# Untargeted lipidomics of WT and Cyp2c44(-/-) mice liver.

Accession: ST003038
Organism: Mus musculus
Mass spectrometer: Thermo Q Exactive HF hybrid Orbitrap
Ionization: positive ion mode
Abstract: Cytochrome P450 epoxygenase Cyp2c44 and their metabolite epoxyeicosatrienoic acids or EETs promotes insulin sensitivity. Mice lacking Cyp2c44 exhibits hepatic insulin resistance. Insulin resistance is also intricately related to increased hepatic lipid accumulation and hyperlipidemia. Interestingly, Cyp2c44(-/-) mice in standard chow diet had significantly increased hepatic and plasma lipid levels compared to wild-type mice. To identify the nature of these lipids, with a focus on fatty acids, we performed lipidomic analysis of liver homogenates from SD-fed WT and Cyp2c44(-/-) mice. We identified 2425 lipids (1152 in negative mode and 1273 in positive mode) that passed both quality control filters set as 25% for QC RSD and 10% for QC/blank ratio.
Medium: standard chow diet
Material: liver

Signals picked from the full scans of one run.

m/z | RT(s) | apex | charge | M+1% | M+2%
549.4650 | 535 | 2.6e6 | 1 | 51 | -
716.5974 | 535 | 1.5e6 | - | - | -
549.4869 | 536 | 6.3e6 | 1 | 50 | -
846.6394 | 536 | 5.5e6 | 1 | 45 | -
567.4989 | 536 | 3.1e6 | - | - | -
783.1606 | 536 | 3.1e6 | - | - | -
742.6114 | 536 | 3.1e6 | 1 | 48 | -
794.1324 | 536 | 3.0e6 | - | - | -
285.2419 | 536 | 2.7e6 | - | - | -
1151.0152 | 536 | 2.6e6 | 1 | 98 | -
789.5520 | 536 | 2.3e6 | - | - | -
789.0349 | 536 | 2.2e6 | 2 | 148 | -
1584.1891 | 536 | 2.2e6 | 1 | 103 | 44
1516.1673 | 536 | 2.2e6 | 1 | 90 | 42
780.6309 | 536 | 1.9e6 | 1 | 70 | -
1550.2071 | 536 | 6.3e6 | 1 | 87 | 46
1209.0354 | 536 | 4.7e6 | 1 | 96 | 46
874.6706 | 536 | 3.5e6 | 1 | 61 | -
1490.1504 | 536 | 3.2e6 | 1 | 70 | -
789.6897 | 536 | 2.7e6 | - | - | -
788.2225 | 536 | 2.2e6 | - | - | -
1177.0304 | 537 | 5.4e6 | 1 | 84 | 36
632.5967 | 537 | 4.1e6 | - | - | -
1407.1359 | 537 | 4.0e6 | 1 | 81 | 37
1381.1201 | 537 | 2.9e6 | 1 | 71 | -
614.2987 | 537 | 2.5e6 | - | - | -
641.5127 | 537 | 1.7e6 | 1 | 46 | -
593.5138 | 538 | 1.1e7 | 1 | 45 | 14
636.8564 | 538 | 4.3e6 | 1 | 45 | -
263.2367 | 538 | 4.0e6 | - | - | -
636.2716 | 538 | 3.1e6 | 1 | 42 | -
610.2735 | 538 | 2.4e6 | 1 | 37 | -
704.5561 | 538 | 1.9e6 | 1 | 45 | -
245.2260 | 538 | 1.2e6 | - | - | -
614.3201 | 539 | 3.3e6 | - | - | -
615.4972 | 539 | 2.0e6 | - | - | -
429.3720 | 539 | 1.6e6 | - | - | -
611.8273 | 539 | 1.5e6 | - | - | -
636.2403 | 539 | 1.4e6 | - | - | -
203.6541 | 539 | 1.4e6 | - | - | -
203.6600 | 539 | 1.2e6 | - | - | -
730.5744 | 540 | 4.7e6 | 1 | 42 | -
734.6070 | 540 | 4.1e6 | 1 | 44 | -
538.5184 | 540 | 3.6e6 | - | - | -
830.6072 | 540 | 3.5e6 | 1 | 54 | -
676.5287 | 540 | 2.2e6 | - | - | -
645.5439 | 540 | 2.1e6 | 1 | 53 | -
1206.7923 | 540 | 1.9e6 | 1 | 87 | -
818.5926 | 540 | 1.8e6 | - | - | -
642.5449 | 540 | 1.3e6 | - | - | -
202.9132 | 540 | 1.1e6 | - | - | -
1150.9954 | 541 | 1.9e6 | - | - | -
1365.0868 | 541 | 1.9e6 | 1 | 84 | -
1281.0911 | 541 | 1.7e6 | 1 | 74 | -
1340.0778 | 541 | 1.5e6 | - | - | -
363.2890 | 541 | 1.3e6 | - | - | -
1392.1092 | 541 | 1.2e6 | - | - | -
648.5564 | 541 | 9.0e6 | 1 | 44 | -
670.5778 | 541 | 7.9e6 | 1 | 46 | -
618.5825 | 541 | 7.9e6 | 1 | 46 | 9
758.2238 | 541 | 6.3e6 | 1 | 68 | 58
674.5723 | 541 | 3.9e6 | 1 | 61 | -
916.6799 | 541 | 3.4e6 | 1 | 58 | -
1505.1982 | 541 | 2.9e6 | 1 | 90 | -
852.6443 | 541 | 2.5e6 | 1 | 77 | -
1531.2136 | 541 | 2.3e6 | 1 | 104 | 58
1492.1293 | 541 | 2.3e6 | 1 | 92 | -
763.6493 | 541 | 2.0e6 | 1 | 63 | -
761.2206 | 541 | 2.0e6 | - | - | -
1180.8726 | 541 | 1.3e6 | 1 | 62 | -
720.5549 | 542 | 1.0e7 | 1 | 44 | -
798.6005 | 542 | 8.4e6 | - | - | -
822.6384 | 542 | 7.4e6 | 1 | 56 | -
810.6017 | 542 | 6.4e6 | - | - | -
644.5975 | 542 | 6.1e6 | 1 | 47 | 13
627.5363 | 542 | 4.7e6 | 1 | 37 | -
738.6040 | 542 | 2.4e6 | 1 | 46 | -
876.6861 | 542 | 2.3e6 | 1 | 51 | -
716.5582 | 542 | 2.1e6 | - | - | -
1518.1450 | 542 | 2.0e6 | 1 | 86 | -
1122.7730 | 542 | 1.9e6 | 1 | 83 | 29
609.5267 | 542 | 1.2e6 | - | - | -
756.6355 | 543 | 9.2e6 | 1 | 45 | 13
605.5842 | 543 | 6.7e6 | - | - | -
555.4769 | 543 | 4.4e6 | 1 | 46 | -
782.6523 | 543 | 2.6e6 | 1 | 56 | -
653.5538 | 543 | 2.6e6 | - | - | -
854.6617 | 543 | 2.0e6 | 1 | 58 | -
574.5552 | 543 | 1.6e6 | - | - | -
669.5463 | 543 | 1.3e6 | - | - | -
678.5679 | 543 | 5.6e6 | 1 | 48 | 20
734.7389 | 543 | 2.9e6 | 1 | 49 | -
671.5590 | 543 | 2.8e6 | - | - | -
792.5550 | 543 | 2.5e6 | - | - | -
722.5930 | 543 | 2.4e6 | 1 | 55 | -
563.5025 | 543 | 2.4e6 | - | - | -
325.2734 | 543 | 2.1e6 | - | - | -
1130.2938 | 543 | 2.0e6 | 1 | 93 | 95
299.2578 | 543 | 1.8e6 | - | - | -
944.7555 | 543 | 1.6e6 | 1 | 63 | -
537.4660 | 543 | 1.5e6 | - | - | -
369.3512 | 543 | 1.2e6 | - | - | -
960.7616 | 543 | 1.1e6 | - | - | -
746.6070 | 544 | 8.9e6 | 1 | 48 | -
808.6663 | 544 | 8.6e6 | 1 | 56 | 17
704.5833 | 544 | 7.6e6 | 1 | 44 | 16
572.5248 | 544 | 6.6e6 | 1 | 36 | -
696.5776 | 544 | 5.5e6 | 1 | 54 | 15
764.5235 | 544 | 3.3e6 | 1 | 39 | -
734.5705 | 544 | 2.8e6 | - | - | -
794.6443 | 544 | 2.7e6 | 1 | 59 | -
589.5184 | 544 | 2.7e6 | 1 | 38 | -
200.1641 | 544 | 1.6e6 | - | - | -
607.5294 | 544 | 1.3e6 | - | - | -
926.7471 | 544 | 1.1e6 | - | - | -
200.1700 | 544 | 1.1e6 | - | - | -
892.6798 | 545 | 8.4e6 | 1 | 62 | 17
267.2106 | 545 | 6.9e6 | 1 | 22 | -
834.6803 | 545 | 5.2e6 | 1 | 69 | 22
652.5517 | 545 | 3.7e6 | - | - | -
567.4765 | 545 | 2.4e6 | 1 | 40 | -
327.2892 | 545 | 1.7e6 | - | - | -
584.5019 | 545 | 1.7e6 | - | - | -
1046.7879 | 545 | 1.4e6 | 1 | 72 | -
1070.3273 | 545 | 1.3e6 | - | - | -
618.5473 | 545 | 1.2e6 | - | - | -
549.4654 | 545 | 1.1e6 | - | - | -
806.5691 | 546 | 5.5e6 | 1 | 54 | -
672.5927 | 546 | 5.4e6 | 1 | 48 | -
1043.7797 | 546 | 4.3e6 | 1 | 68 | 28
834.6016 | 546 | 4.3e6 | 1 | 52 | -
848.6182 | 546 | 3.0e6 | - | - | -
1098.9404 | 546 | 2.4e6 | - | - | -
448.3497 | 546 | 1.8e6 | - | - | -
710.5961 | 546 | 1.6e6 | 1 | 52 | -
1026.7535 | 546 | 1.5e6 | 1 | 77 | -
1071.3284 | 546 | 1.4e6 | 1 | 102 | 63
1069.7920 | 546 | 1.4e6 | - | - | -
829.6880 | 546 | 1.4e6 | 1 | 81 | -
682.5403 | 546 | 1.3e6 | - | - | -
803.6673 | 547 | 4.3e6 | 1 | 46 | -
629.5520 | 547 | 4.3e6 | 1 | 52 | -
676.5880 | 547 | 4.2e6 | 1 | 41 | -
972.7359 | 547 | 2.9e6 | 1 | 59 | -
920.7556 | 547 | 2.8e6 | 1 | 59 | -
728.5838 | 547 | 2.7e6 | - | - | -
694.7073 | 547 | 2.5e6 | - | - | -
808.6196 | 547 | 2.5e6 | 1 | 40 | -
946.7705 | 547 | 1.6e6 | 1 | 53 | -
645.6534 | 547 | 1.6e6 | - | - | -
1204.0281 | 547 | 1.5e6 | - | - | -
664.6969 | 547 | 9.7e6 | 1 | 49 | -
645.5450 | 547 | 9.2e6 | 1 | 42 | -
606.5824 | 547 | 7.4e6 | 1 | 39 | -
632.5995 | 547 | 5.6e6 | 1 | 52 | 78
744.6269 | 547 | 5.5e6 | 1 | 56 | -
568.5658 | 547 | 5.0e6 | 1 | 37 | -
692.5820 | 547 | 4.6e6 | 1 | 47 | -
202.2162 | 547 | 4.1e6 | - | - | -
620.5615 | 547 | 3.3e6 | - | - | -
361.2736 | 547 | 2.6e6 | - | - | -
700.5899 | 547 | 2.6e6 | 1 | 46 | 27
770.6445 | 547 | 2.6e6 | 1 | 48 | -
666.5643 | 547 | 2.5e6 | - | - | -
792.7820 | 547 | 2.5e6 | 1 | 55 | -
905.7646 | 547 | 2.2e6 | 1 | 31 | -
667.5270 | 547 | 1.5e6 | - | - | -
936.7568 | 547 | 1.2e6 | - | - | -
929.7645 | 547 | 1.1e6 | - | - | -
1283.1084 | 548 | 9.5e6 | 1 | 87 | 54
580.5670 | 548 | 7.6e6 | 1 | 45 | -
1257.0917 | 548 | 5.2e6 | 1 | 91 | -
551.4810 | 548 | 3.9e6 | 1 | 36 | -
756.5922 | 548 | 3.0e6 | - | - | -
1179.0235 | 548 | 2.3e6 | 1 | 73 | -
719.6108 | 548 | 2.2e6 | - | - | -
902.7461 | 548 | 2.1e6 | - | - | -
588.5710 | 548 | 1.5e6 | - | - | -
659.5025 | 548 | 1.2e6 | - | - | -
569.4931 | 549 | 9.2e6 | 1 | 34 | 9
639.5124 | 549 | 3.8e6 | - | - | -
634.5688 | 549 | 3.5e6 | - | - | -
642.6155 | 549 | 3.4e6 | - | - | -
639.5255 | 549 | 3.0e6 | - | - | -
1153.0115 | 549 | 1.6e6 | 1 | 88 | -
617.5142 | 549 | 1.5e6 | - | - | -
551.5026 | 550 | 5.7e6 | 1 | 41 | -
613.5010 | 550 | 3.2e6 | - | - | -
367.3206 | 550 | 2.1e6 | - | - | -
647.5569 | 550 | 1.9e6 | - | - | -
832.2432 | 550 | 1.6e6 | - | - | -
203.4171 | 551 | 6.9e6 | 2 | 14 | -
337.2733 | 551 | 6.1e6 | - | - | -
203.4232 | 551 | 6.0e6 | 2 | 15 | -
819.6955 | 551 | 4.7e6 | 1 | 44 | -
203.6679 | 551 | 3.5e6 | - | - | -
203.6740 | 551 | 3.3e6 | - | - | -
814.6177 | 551 | 2.0e6 | - | - | -
569.5146 | 551 | 1.9e6 | - | - | -
839.7000 | 551 | 1.7e6 | - | - | -
596.5611 | 551 | 1.6e6 | - | - | -
622.5761 | 551 | 1.4e6 | - | - | -
800.6178 | 552 | 2.4e6 | - | - | -
774.6031 | 553 | 9.8e6 | 1 | 50 | 15
554.5505 | 554 | 8.1e6 | 1 | 38 | -
788.0778 | 554 | 3.7e6 | 2 | 121 | -
740.6191 | 554 | 2.8e6 | 1 | 50 | -
787.2396 | 554 | 2.2e6 | - | - | -
878.6986 | 554 | 1.5e6 | 1 | 57 | -
567.5530 | 554 | 1.1e6 | - | - | -
810.6830 | 554 | 1.0e7 | 1 | 57 | 18
628.6038 | 554 | 5.2e6 | 1 | 45 | 19
676.5877 | 554 | 4.8e6 | 1 | 41 | -
830.6619 | 554 | 3.7e6 | 1 | 51 | -
1019.7785 | 554 | 2.9e6 | 1 | 72 | -
804.6481 | 554 | 2.9e6 | 1 | 56 | -
918.6941 | 554 | 2.4e6 | 1 | 56 | -
748.5880 | 554 | 2.0e6 | - | - | -
300.9929 | 554 | 1.3e6 | - | - | -
809.6527 | 554 | 1.1e6 | - | - | -
714.6042 | 555 | 1.1e7 | 1 | 50 | -
602.5868 | 555 | 1.1e7 | 1 | 41 | -
672.5933 | 555 | 9.0e6 | 1 | 48 | -
760.5862 | 555 | 8.9e6 | 1 | 45 | -
654.5670 | 555 | 8.7e6 | 1 | 58 | 18
576.5711 | 555 | 7.0e6 | 1 | 38 | -
1045.7939 | 555 | 4.2e6 | 1 | 66 | -
852.6847 | 555 | 4.0e6 | 1 | 55 | -
771.6385 | 555 | 3.6e6 | 1 | 48 | -
856.6788 | 555 | 3.3e6 | 1 | 59 | -
732.6158 | 555 | 2.7e6 | 1 | 45 | -
766.6586 | 555 | 2.2e6 | - | - | -
776.7888 | 555 | 1.9e6 | 1 | 62 | -
1588.3450 | 555 | 1.8e6 | 1 | 98 | 68
1028.7702 | 555 | 1.8e6 | - | - | -
818.7104 | 555 | 1.8e6 | - | - | -
928.7619 | 555 | 1.8e6 | - | - | -
859.7260 | 555 | 1.2e6 | - | - | -
600.5560 | 556 | 8.3e6 | 1 | 41 | -
678.6040 | 556 | 6.7e6 | 1 | 48 | -
285.2211 | 556 | 6.3e6 | - | - | -
786.6032 | 556 | 5.7e6 | - | - | -
648.5928 | 556 | 4.8e6 | 1 | 46 | -
810.6014 | 556 | 4.4e6 | 1 | 43 | -
782.5718 | 556 | 4.2e6 | - | - | -
1071.8103 | 556 | 3.1e6 | 1 | 70 | 30
628.5512 | 556 | 3.1e6 | 1 | 49 | -
922.7711 | 556 | 2.6e6 | 1 | 48 | -
591.5333 | 556 | 2.3e6 | 1 | 44 | -
954.7743 | 556 | 2.2e6 | - | - | -
327.2891 | 556 | 2.2e6 | - | - | -
756.6151 | 556 | 1.9e6 | 1 | 59 | -
952.7603 | 556 | 1.8e6 | 1 | 84 | -
764.5237 | 556 | 1.8e6 | - | - | -
353.3048 | 556 | 1.4e6 | - | - | -
1054.7843 | 556 | 1.3e6 | - | - | -
948.7858 | 556 | 1.3e6 | - | - | -
555.4767 | 556 | 1.3e6 | - | - | -
617.5506 | 556 | 1.2e6 | - | - | -
906.2607 | 557 | 4.7e6 | 1 | 82 | 69
802.0803 | 557 | 1.3e6 | 2 | 129 | -
200.4172 | 558 | 8.3e6 | 2 | 13 | -
200.4232 | 558 | 6.5e6 | 2 | 12 | -
894.6955 | 558 | 6.0e6 | 1 | 70 | -
200.6678 | 558 | 4.2e6 | - | - | -
200.6738 | 558 | 3.3e6 | - | - | -
788.6175 | 558 | 2.4e6 | - | - | -
831.7003 | 558 | 1.6e6 | - | - | -
802.8018 | 558 | 1.3e6 | 3 | 96 | -
823.6707 | 558 | 1.3e6 | - | - | -
716.6188 | 558 | 5.1e6 | 1 | 44 | -
758.6073 | 558 | 3.2e6 | - | - | -
786.6847 | 558 | 2.2e6 | - | - | -
1021.7918 | 558 | 2.0e6 | 1 | 73 | -
706.7446 | 559 | 7.4e6 | 1 | 56 | -
674.6092 | 559 | 4.9e6 | 1 | 50 | -
910.7511 | 559 | 2.4e6 | 1 | 69 | -
1176.8558 | 559 | 1.9e6 | - | - | -
792.5556 | 559 | 1.6e6 | 1 | 55 | -
960.7654 | 559 | 1.6e6 | 1 | 78 | -
832.7045 | 559 | 1.5e6 | - | - | -
974.7515 | 559 | 1.4e6 | - | - | -
930.7772 | 560 | 9.0e6 | 1 | 60 | -
616.6038 | 560 | 8.9e6 | 1 | 42 | 8
818.6645 | 560 | 8.8e6 | 1 | 43 | 14
569.4927 | 560 | 8.4e6 | 1 | 37 | 11
631.5658 | 560 | 8.2e6 | 1 | 50 | -
668.5825 | 560 | 5.8e6 | 1 | 48 | -
596.5977 | 560 | 4.8e6 | 1 | 49 | -
586.5190 | 560 | 3.9e6 | 1 | 31 | -
551.4815 | 560 | 3.8e6 | 1 | 39 | -
760.6235 | 560 | 3.5e6 | 1 | 46 | -
878.7451 | 560 | 3.2e6 | 1 | 80 | -
1047.8102 | 560 | 2.7e6 | - | - | -
759.6389 | 560 | 2.3e6 | - | - | -
698.6094 | 560 | 2.2e6 | - | - | -
303.2317 | 560 | 2.2e6 | - | - | -
934.7514 | 560 | 2.2e6 | 1 | 58 | -
1354.3488 | 560 | 2.0e6 | - | - | -
956.7906 | 560 | 2.0e6 | 1 | 63 | -
884.7351 | 560 | 1.8e6 | - | - | -
768.5559 | 560 | 1.4e6 | 1 | 56 | -
834.8290 | 560 | 1.4e6 | 1 | 59 | -
780.6737 | 560 | 1.4e6 | 1 | 54 | -
1030.7848 | 560 | 1.3e6 | 1 | 61 | -
853.7293 | 560 | 1.3e6 | - | - | -
318.1908 | 560 | 1.3e6 | - | - | -
804.8191 | 560 | 1.2e6 | - | - | -
1014.7978 | 560 | 1.1e6 | - | - | -
1289.1537 | 561 | 1.0e7 | 1 | 91 | 39
367.3202 | 561 | 8.1e6 | 1 | 25 | -
590.5871 | 561 | 6.8e6 | 1 | 46 | -
1315.1704 | 561 | 4.8e6 | 1 | 86 | 38
874.6547 | 561 | 4.2e6 | 1 | 52 | -
649.5755 | 561 | 3.5e6 | 1 | 42 | -
770.6306 | 561 | 3.0e6 | 1 | 67 | -
860.7369 | 561 | 2.4e6 | - | - | -
847.7295 | 561 | 2.0e6 | 1 | 72 | -
828.6480 | 561 | 1.5e6 | 1 | 71 | -
997.7930 | 561 | 1.4e6 | 1 | 66 | -
1263.1398 | 562 | 1.1e7 | 1 | 94 | 44
623.5619 | 562 | 5.0e6 | 1 | 42 | -
313.2733 | 562 | 4.8e6 | - | - | -
598.5768 | 562 | 4.6e6 | 1 | 51 | -
1237.1254 | 562 | 4.3e6 | - | - | -
581.5508 | 562 | 3.6e6 | - | - | -
579.5333 | 562 | 3.3e6 | 1 | 46 | -
809.9715 | 562 | 2.8e6 | - | - | -
821.4926 | 562 | 2.5e6 | - | - | -
624.5933 | 562 | 2.3e6 | 1 | 54 | -
802.6331 | 562 | 2.1e6 | 1 | 55 | -
793.6170 | 562 | 2.0e6 | 1 | 75 | -
805.7115 | 562 | 2.0e6 | - | - | -
718.6331 | 562 | 1.8e6 | 1 | 50 | -
203.9212 | 562 | 1.1e7 | 2 | 14 | -
203.9273 | 562 | 8.7e6 | - | - | -
204.1719 | 562 | 5.7e6 | - | - | -
204.1781 | 562 | 4.5e6 | - | - | -
1563.0003 | 562 | 2.6e6 | 1 | 106 | -
981.2817 | 562 | 2.3e6 | 1 | 82 | -
980.2807 | 562 | 2.1e6 | - | - | -
816.8209 | 562 | 2.0e6 | - | - | -
300.9913 | 563 | 1.9e6 | - | - | -
1048.8145 | 563 | 1.8e6 | - | - | -
1073.8301 | 563 | 1.6e6 | 1 | 77 | -
369.3362 | 563 | 1.1e6 | - | - | -
837.6810 | 563 | 1.1e6 | - | - | -
842.6674 | 564 | 7.0e6 | 1 | 58 | -
1463.3187 | 564 | 5.6e6 | 1 | 102 | 54
858.6919 | 564 | 2.4e6 | 1 | 59 | -
726.6397 | 564 | 2.0e6 | - | - | -
856.7124 | 564 | 1.8e6 | 1 | 48 | -
734.6313 | 565 | 7.6e6 | 1 | 47 | 14
1014.7555 | 565 | 3.6e6 | 1 | 77 | -
773.6522 | 565 | 3.0e6 | 1 | 56 | -
794.6855 | 565 | 2.2e6 | 1 | 51 | -
818.8344 | 565 | 1.3e6 | - | - | -
949.7839 | 565 | 1.2e6 | 1 | 80 | -
836.6809 | 565 | 1.2e6 | - | - | -
784.6463 | 566 | 3.6e6 | 1 | 48 | -
654.6391 | 566 | 2.3e6 | 1 | 44 | -
742.6341 | 566 | 2.2e6 | - | - | -
861.7419 | 566 | 2.1e6 | - | - | -
214.0894 | 566 | 1.7e6 | - | - | -
746.6303 | 566 | 1.5e6 | 1 | 59 | -
680.6197 | 567 | 7.7e6 | 1 | 46 | -
886.7520 | 567 | 6.6e6 | 1 | 51 | -
1488.9880 | 567 | 3.3e6 | 1 | 82 | -
964.7389 | 567 | 3.1e6 | 1 | 90 | -
700.6248 | 567 | 2.8e6 | - | - | -
1049.8273 | 567 | 2.6e6 | 1 | 57 | -
1438.9721 | 567 | 2.2e6 | 1 | 83 | -
706.6370 | 567 | 1.6e6 | 1 | 45 | -
383.3305 | 567 | 1.2e6 | - | - | -
932.7923 | 568 | 6.8e6 | 1 | 65 | -
912.7673 | 568 | 4.8e6 | 1 | 62 | -
880.7620 | 568 | 4.3e6 | 1 | 70 | 34
628.5876 | 568 | 3.9e6 | 1 | 44 | -
804.6851 | 568 | 3.8e6 | 1 | 46 | 19
738.6205 | 568 | 3.8e6 | 1 | 70 | -
1054.2985 | 568 | 3.2e6 | 1 | 96 | 98
1023.8114 | 568 | 2.6e6 | 1 | 66 | -
676.6255 | 568 | 2.3e6 | 1 | 42 | -
862.6939 | 568 | 2.1e6 | 1 | 63 | -
647.5049 | 568 | 1.7e6 | 1 | 47 | -
1006.7844 | 568 | 1.2e6 | - | - | -
876.8773 | 568 | 1.1e6 | 1 | 78 | -
651.6488 | 569 | 1.1e7 | 1 | 22 | -
303.2318 | 569 | 6.1e6 | - | - | -
936.7677 | 569 | 5.8e6 | 1 | 60 | -
1541.0189 | 569 | 3.1e6 | 1 | 92 | 52
962.7798 | 569 | 2.9e6 | 1 | 71 | -
1565.0194 | 569 | 2.5e6 | 1 | 112 | 61
836.7349 | 569 | 1.8e6 | 1 | 55 | -
778.8027 | 569 | 1.7e6 | 1 | 66 | -
744.6523 | 569 | 1.5e6 | - | - | -
916.7976 | 569 | 1.1e7 | 1 | 63 | -
1491.0027 | 569 | 9.1e6 | 1 | 94 | -
846.6951 | 569 | 8.1e6 | 1 | 54 | -
864.7661 | 569 | 7.8e6 | 1 | 61 | -
